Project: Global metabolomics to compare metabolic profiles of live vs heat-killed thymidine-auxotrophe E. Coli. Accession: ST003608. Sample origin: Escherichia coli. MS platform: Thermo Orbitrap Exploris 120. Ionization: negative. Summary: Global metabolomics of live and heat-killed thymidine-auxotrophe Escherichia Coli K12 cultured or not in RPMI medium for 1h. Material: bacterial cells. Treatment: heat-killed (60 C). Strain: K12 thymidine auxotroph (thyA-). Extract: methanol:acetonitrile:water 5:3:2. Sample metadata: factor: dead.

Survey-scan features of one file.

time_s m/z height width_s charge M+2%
225 129.019 5.1e4 3 - -
225 404.845 6.8e5 1 1 -
225 262.909 6.7e5 2 - -
225 486.813 6.2e5 1 1 105
225 322.876 4.6e5 4 - -
225 238.892 4.3e5 2 - -
225 325.038 4.2e5 1 - -
225 123.969 4.1e5 2 - -
225 402.849 3.5e5 2 1 -
225 305.032 3.3e5 2 - -
225 387.000 3.3e5 1 - -
225 119.924 3.2e5 1 - -
225 124.966 3.1e5 2 - -
225 324.872 3.1e5 2 - -
225 264.905 2.9e5 1 - -
225 243.069 2.6e5 2 - -
225 606.747 2.5e5 2 1 94
225 285.083 2.4e5 19 - -
225 284.268 2.4e5 13 - -
225 234.859 2.3e5 2 - -
225 280.866 2.2e5 3 - -
225 242.903 2.2e5 3 - -
225 546.780 2.0e5 1 - -
225 171.103 1.8e5 5 - -
225 526.774 1.7e5 2 - -
225 420.972 1.7e5 3 - -
225 226.943 1.6e5 1 - -
225 221.067 1.4e5 14 - -
225 242.176 1.3e5 2 - -
225 300.098 1.1e5 5 - -
225 168.972 9.2e4 2 - -
225 709.101 9.2e4 2 - -
225 464.812 8.6e4 3 - -
225 748.683 8.0e4 1 - -
225 185.118 7.3e4 10 - -
225 120.974 7.1e4 1 - -
225 202.890 5.9e4 2 - -
226 538.751 4.7e5 2 1 81
226 240.077 3.3e5 13 - -
226 260.914 2.9e5 5 - -
226 253.217 1.7e5 14 - -
226 260.874 1.6e5 2 - -
226 368.879 1.4e5 2 - -
226 292.818 1.3e5 2 - -
226 366.883 1.3e5 2 1 -
226 386.836 1.3e5 1 - -
226 622.716 1.2e5 1 - -
226 666.714 1.1e5 2 - -
226 263.909 1.0e5 2 - -
226 385.004 9.9e4 3 - -
226 246.949 9.1e4 1 - -
226 450.847 8.7e4 1 - -
226 542.744 8.5e4 1 - -
226 293.176 7.4e4 1 - -
226 301.040 7.2e4 3 - -
226 127.897 7.1e4 5 - -
226 176.901 6.8e4 3 - -
226 156.916 6.4e4 1 - -
226 261.913 5.8e4 2 - -
226 412.729 5.0e4 2 - -
226 227.015 4.8e4 11 - -
226 96.976 3.7e5 7 - -
226 103.004 2.6e5 3 - -
226 174.954 2.5e5 2 - -
226 522.783 2.4e5 3 1 85
226 158.993 2.4e5 4 - -
226 154.919 2.2e5 2 - -
226 294.815 1.8e5 3 - -
226 216.909 1.6e5 1 - -
226 281.249 1.4e5 15 - -
226 444.805 1.1e5 3 - -
226 502.775 1.0e5 2 - -
226 458.779 8.6e4 3 - -
226 224.948 7.8e4 2 - -
226 212.877 7.5e4 3 - -
226 213.150 7.4e4 1 - -
226 664.718 7.2e4 2 - -
226 376.790 6.5e4 1 - -
226 274.868 6.4e4 1 - -
226 558.757 3.9e5 2 1 46
226 116.934 3.5e5 7 - -
226 454.787 3.0e5 2 1 84
226 500.779 1.9e5 2 - -
226 99.971 1.4e5 4 - -
226 234.820 1.2e5 9 - -
226 462.816 1.2e5 3 - -
226 143.108 9.7e4 2 - -
226 284.914 9.4e4 3 - -
226 302.870 8.8e4 3 - -
226 323.876 8.3e4 3 - -
226 556.763 6.8e4 2 - -
226 443.809 6.8e4 2 - -
226 95.025 6.1e4 5 - -
226 286.910 5.8e4 2 - -
226 114.936 7.0e5 8 - -
226 88.988 4.3e5 4 - -
226 478.786 2.1e5 2 1 -
226 156.997 2.0e5 7 - -
226 178.859 1.7e5 1 - -
226 352.774 1.1e5 2 - -
226 396.818 7.6e4 2 - -
226 252.838 7.2e4 4 - -
226 133.014 6.5e4 6 - -
226 196.976 5.4e4 2 - -
226 196.885 5.3e4 3 - -
226 78.966 4.9e4 6 - -
227 474.793 6.9e5 3 1 94
227 157.123 4.1e5 2 - -
227 181.940 1.8e5 4 - -
227 182.937 1.4e5 4 - -
227 179.858 1.0e5 5 - -
227 616.729 1.0e5 2 1 -
227 255.837 7.7e4 4 - -
227 144.977 7.7e4 5 - -
227 130.931 6.8e4 5 - -
227 241.907 6.1e4 4 - -
227 282.782 4.9e4 5 - -
227 277.874 7.3e5 6 - -
227 315.254 3.9e5 1 - -
227 300.874 3.1e5 4 - -
227 418.810 2.1e5 2 1 44
227 582.749 1.2e5 2 - -
227 277.785 1.0e5 4 - -
227 536.756 9.0e4 3 - -
227 274.786 8.5e4 4 - -
227 256.836 7.9e4 3 - -
227 573.103 7.2e4 4 - -
227 158.891 6.8e4 2 - -
227 257.176 6.5e4 5 - -
227 214.859 6.3e4 8 - -
227 254.836 5.9e4 1 - -
227 258.918 6.8e5 4 - -
227 240.908 4.7e5 4 - -
227 256.236 4.4e5 21 - -
227 256.922 4.3e5 4 - -
227 198.897 3.9e5 5 - -
227 312.856 3.7e5 3 - -
227 436.821 3.1e5 4 1 74
227 171.139 2.8e5 3 - -
227 354.861 2.7e5 2 1 -
227 239.911 2.4e5 4 - -
227 309.856 2.4e5 3 - -
227 310.855 2.3e5 3 - -
227 440.814 2.3e5 2 1 95
227 416.814 2.3e5 2 - -
227 306.857 2.2e5 2 - -
227 178.859 2.2e5 4 - -
227 172.958 2.1e5 13 - -
227 390.829 2.0e5 4 1 -
227 460.820 1.9e5 2 1 -
227 177.860 1.8e5 5 - -
227 279.870 1.6e5 4 - -
227 520.787 1.4e5 2 1 -
227 472.797 1.4e5 4 1 -
227 458.825 1.4e5 2 - -
227 518.791 1.3e5 2 - -
227 355.852 1.3e5 4 - -
227 308.855 1.2e5 3 - -
227 259.918 1.2e5 2 - -
227 311.856 1.2e5 3 - -
227 258.837 1.2e5 3 - -
227 584.745 1.1e5 3 1 -
227 179.860 1.1e5 6 - -
227 234.920 1.0e5 5 - -
227 614.733 9.9e4 3 - -
227 164.889 9.3e4 5 - -
227 352.866 8.8e4 3 - -
227 118.016 8.7e4 31 - -
227 572.104 8.6e4 4 - -
227 257.922 8.5e4 2 - -
227 580.753 8.1e4 2 - -
227 578.757 7.4e4 1 - -
227 317.889 6.9e4 4 - -
227 596.723 6.3e4 3 - -
227 98.025 6.2e4 22 - -
227 574.104 5.9e4 4 - -
227 634.739 5.6e4 2 - -
227 260.839 5.6e4 2 - -
227 257.838 4.9e4 2 - -
228 378.851 5.1e5 2 1 87
228 392.824 4.6e5 4 1 56
228 376.856 3.8e5 3 1 -
228 180.860 2.7e5 6 - -
228 291.903 2.3e5 4 - -
228 212.926 2.3e5 7 - -
228 356.848 2.2e5 4 1 74
228 552.771 2.1e5 4 1 65
228 294.896 2.1e5 4 - -
228 241.217 2.0e5 19 - -
228 299.044 1.8e5 13 - -
228 174.861 1.7e5 6 - -
228 314.858 1.7e5 3 - -
228 280.785 1.7e5 4 - -
228 374.860 1.4e5 2 - -
228 293.899 1.2e5 4 - -
228 182.862 1.1e5 6 - -
228 278.784 1.1e5 4 - -
228 575.104 9.9e4 4 - -
228 516.795 9.0e4 2 - -
228 329.288 7.9e4 4 - -
228 569.105 7.4e4 4 - -
228 271.228 6.9e4 3 - -
228 470.802 6.7e4 5 - -
228 162.888 6.4e4 6 - -
228 136.888 6.2e4 6 - -
228 161.890 6.2e4 3 - -
228 577.106 5.4e4 3 - -
228 254.927 3.8e5 5 - -
228 227.202 2.3e5 18 - -
228 550.775 1.3e5 4 1 -
228 177.949 1.0e5 8 - -
228 163.096 8.7e4 6 - -
228 154.947 7.8e4 7 - -
228 357.023 7.6e4 3 - -
228 354.852 4.7e5 5 - -
228 237.916 4.1e5 5 - -
228 316.889 2.8e5 5 - -
228 532.764 1.4e5 4 1 77
228 185.155 1.2e5 4 - -
228 514.798 9.0e4 2 - -
228 219.106 7.7e4 8 - -
228 255.926 7.4e4 3 - -
228 76.970 7.1e4 10 - -
228 530.769 6.3e4 5 - -
228 269.212 8.5e4 6 - -
228 361.010 5.5e4 3 - -
228 118.900 5.1e4 4 - -
229 337.797 6.1e5 8 1 -
229 334.798 5.2e5 8 1 68
229 182.857 9.4e4 5 - -
229 373.862 5.4e4 4 - -
229 98.967 1.6e5 9 - -
229 177.903 5.6e4 4 - -
229 94.981 5.6e5 5 - -
229 197.808 4.8e5 5 - -
229 195.811 3.7e5 5 - -
229 199.805 2.6e5 5 - -
229 199.170 1.8e5 4 - -
229 161.100 3.6e5 5 - -
229 352.856 3.6e5 6 1 -
229 294.831 1.4e5 6 - -
229 217.854 1.3e5 8 - -
229 154.928 7.7e4 6 - -
229 314.893 6.5e4 6 - -
229 213.880 5.8e4 5 - -
229 295.831 5.3e4 6 - -
230 216.854 4.6e5 9 - -
230 65.015 3.1e5 27 - -
230 372.862 1.5e5 5 - -
230 257.819 1.4e5 5 - -
230 213.186 1.0e5 13 - -
230 208.984 5.0e4 9 - -
230 150.890 1.3e5 6 - -
230 78.959 1.2e5 10 - -
230 255.822 1.2e5 6 - -
230 466.883 7.5e4 8 - -
230 297.244 6.1e4 5 - -
230 143.916 5.7e4 5 - -
230 201.802 5.3e4 6 - -
230 338.795 6.7e5 8 - -
230 96.970 6.3e5 9 - -
230 339.796 4.0e5 8 - -
230 191.020 1.1e5 6 - -
231 465.883 4.9e4 7 - -
231 464.882 6.5e4 8 - -
231 132.923 6.0e4 4 - -
231 460.884 5.9e4 7 - -
231 196.895 8.0e4 6 - -
231 151.040 9.4e4 11 - -
231 171.832 4.9e4 4 - -
232 176.936 1.1e5 8 - -
232 463.883 5.4e4 7 - -
232 94.925 4.8e5 2 - -
232 132.923 6.1e4 4 - -
232 94.981 4.7e5 9 - -
233 92.928 7.2e5 5 - -
233 137.892 4.6e5 2 - -
233 161.100 3.3e5 4 - -
233 256.902 1.1e5 8 - -
233 174.887 1.9e5 11 - -
233 118.927 1.4e5 40 - -
233 118.933 5.1e4 24 - -
233 178.859 9.0e4 2 - -
234 156.895 2.5e5 8 - -
234 384.968 6.1e4 11 - -
234 117.929 5.3e5 4 - -
234 176.884 6.6e4 9 - -
234 250.835 6.2e4 6 - -
234 92.928 7.1e5 2 - -
234 134.896 1.8e5 1 - -
234 134.899 6.2e4 4 - -
235 274.879 2.5e5 16 - -
235 350.861 5.4e4 12 - -
235 156.895 3.0e5 3 - -
236 94.925 4.5e5 2 - -
236 119.947 1.4e5 14 - -
236 272.883 6.0e5 27 - -
236 339.003 1.6e5 9 - -
236 74.962 1.1e5 16 - -
236 134.898 7.2e4 2 - -
236 99.006 2.2e5 4 - -
236 273.883 1.3e5 28 - -
236 280.895 5.8e4 9 - -
236 117.929 4.6e5 2 - -
236 198.893 6.4e4 8 - -
237 195.906 6.0e5 12 - -
237 96.970 3.4e5 14 - -
237 164.896 2.1e5 11 - -
237 204.971 7.0e4 33 - -
237 120.032 3.5e5 3 - -
237 222.937 1.0e5 13 - -
237 100.986 5.8e4 16 - -
237 196.904 5.8e4 21 - -
238 118.970 1.1e5 9 - -
238 127.001 5.2e5 6 - -
238 99.006 2.5e5 4 - -
238 192.911 2.1e5 35 - -
238 176.895 6.0e4 27 - -
239 117.929 5.1e5 17 - -
239 181.009 7.9e4 17 - -
239 196.910 6.4e4 29 - -
239 262.929 4.8e4 12 - -
239 120.032 3.7e5 1 - -
241 132.900 1.9e5 6 - -
241 304.940 4.9e4 15 - -
241 196.869 6.5e4 18 - -
243 127.001 4.2e5 4 - -
243 161.894 2.6e5 16 - -
243 99.006 1.8e5 4 - -
243 162.893 6.2e5 17 - -
243 98.972 1.8e5 2 - -
244 83.025 2.7e5 2 - -
244 106.041 1.9e5 6 - -
244 103.040 2.1e5 3 - -
245 135.895 3.4e5 9 - -
245 126.965 5.9e5 8 - -
245 159.894 4.4e5 16 - -
245 94.981 2.2e5 3 - -
245 83.025 2.1e5 1 - -
246 162.893 6.9e5 2 - -
246 156.895 3.9e5 11 - -
246 121.030 9.7e4 2 - -
246 160.893 4.7e5 19 - -
246 103.040 2.0e5 5 1 -
246 256.846 1.2e5 38 - -
246 98.025 5.3e4 2 - -
246 127.001 4.0e5 1 - -
247 161.894 2.8e5 4 - -
247 162.893 7.0e5 2 - -
248 159.894 4.6e5 2 - -
248 127.001 3.9e5 2 - -
248 83.025 3.1e5 2 - -
248 161.894 3.0e5 1 - -
248 89.024 1.8e5 2 - -
250 162.893 7.4e5 3 - -
250 127.001 3.8e5 2 - -
250 109.041 9.3e4 5 - -
250 98.025 6.1e4 4 - -
250 97.041 5.5e4 16 - -
250 160.893 5.0e5 3 - -
251 103.040 2.1e5 1 - -
251 89.024 1.9e5 2 - -
251 156.895 4.4e5 4 - -
252 126.965 6.2e5 6 - -
252 159.894 5.2e5 3 - -
252 161.894 3.0e5 4 - -
252 136.892 6.3e5 3 - -
252 89.024 1.8e5 2 - -
252 339.796 1.6e5 45 - -
252 234.872 3.9e5 27 - -
252 337.797 2.5e5 45 - -
252 103.040 1.9e5 4 1 -
252 342.798 1.5e5 42 - -
253 127.001 3.8e5 3 - -
253 112.986 1.7e5 5 - -
253 336.796 1.4e5 43 - -
254 234.872 4.0e5 4 - -
254 341.796 6.6e4 33 - -
254 141.017 7.2e5 1 - -
254 89.024 1.7e5 2 - -
254 109.041 9.2e4 7 - -
255 156.895 4.6e5 4 - -
255 94.981 2.0e5 4 - -
256 136.892 5.6e5 1 - -
256 127.001 4.0e5 3 - -
256 161.894 3.2e5 4 - -
256 141.017 7.0e5 1 - -
256 160.893 5.3e5 3 - -
256 159.894 5.1e5 3 - -
256 103.040 2.0e5 3 - -
256 112.986 1.8e5 4 - -
256 158.893 3.0e5 62 - -
257 127.001 3.6e5 1 - -
258 117.929 3.7e5 8 - -
258 240.871 7.1e5 38 - -
258 159.894 5.1e5 3 - -
258 234.872 3.9e5 3 - -
259 160.893 5.5e5 4 - -
259 141.017 6.7e5 4 - -
259 103.040 2.0e5 2 1 -
